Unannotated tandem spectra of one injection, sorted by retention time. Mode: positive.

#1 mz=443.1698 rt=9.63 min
TOP (over 50%)	239.054 221.046 133.087
HIGH (20 to 50%)	298.978 167.071 149.069 142.976 123.021 119.096
MID (5 to 20%)	102.118

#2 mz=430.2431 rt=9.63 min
TOP (over 50%)	119.094
HIGH (20 to 50%)	216.102 202.102 135.114 123.093 120.059
MID (5 to 20%)	218.106 217.101 184.070 133.037

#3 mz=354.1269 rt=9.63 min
TOP (over 50%)	253.059
HIGH (20 to 50%)	142.150 84.099
MID (5 to 20%)	307.140 221.060 202.250 200.093 158.999 123.140 102.016

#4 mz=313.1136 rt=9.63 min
TOP (over 50%)	264.148 240.077 222.073 221.117
HIGH (20 to 50%)	239.163 225.974 224.933 123.132 84.973
MID (5 to 20%)	91.074

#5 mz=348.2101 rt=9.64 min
TOP (over 50%)	202.113 184.158
HIGH (20 to 50%)	250.099 216.126 186.090 185.180 171.068 143.162
MID (5 to 20%)	133.092 84.060

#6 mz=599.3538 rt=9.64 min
TOP (over 50%)	385.255 298.268 216.102 184.149
HIGH (20 to 50%)	499.280 123.119
MID (5 to 20%)	467.309 302.112 202.060 84.070

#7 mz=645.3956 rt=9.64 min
TOP (over 50%)	545.319 400.273
HIGH (20 to 50%)	488.348 484.345 302.187 200.214 142.148 132.946 123.147
MID (5 to 20%)	182.126

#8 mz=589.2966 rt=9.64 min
TOP (over 50%)	375.260 216.102 123.093
HIGH (20 to 50%)	202.044
MID (5 to 20%)	476.472 453.181 284.796 255.075 228.166 102.041

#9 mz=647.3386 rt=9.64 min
TOP (over 50%)	434.173 216.093 202.155 123.066
HIGH (20 to 50%)	433.191 284.166 217.076 102.111
MID (5 to 20%)	184.159 124.163

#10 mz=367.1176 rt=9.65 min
TOP (over 50%)	244.048 203.067 123.131
HIGH (20 to 50%)	349.175 225.995 202.105 145.075 143.152 85.007 59.028

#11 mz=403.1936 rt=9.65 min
TOP (over 50%)	300.041 295.992 240.042 226.029 224.966 222.069 99.020
HIGH (20 to 50%)	296.331 239.030 123.095

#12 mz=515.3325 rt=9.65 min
TOP (over 50%)	123.090 102.006
HIGH (20 to 50%)	415.241 302.112 184.102
MID (5 to 20%)	497.455 421.004 202.023 124.122 121.024

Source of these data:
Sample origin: Homo sapiens
Acquired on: Orbitrap Eclipse
Method: MS/MS in quadrupole linear ion trap
Material: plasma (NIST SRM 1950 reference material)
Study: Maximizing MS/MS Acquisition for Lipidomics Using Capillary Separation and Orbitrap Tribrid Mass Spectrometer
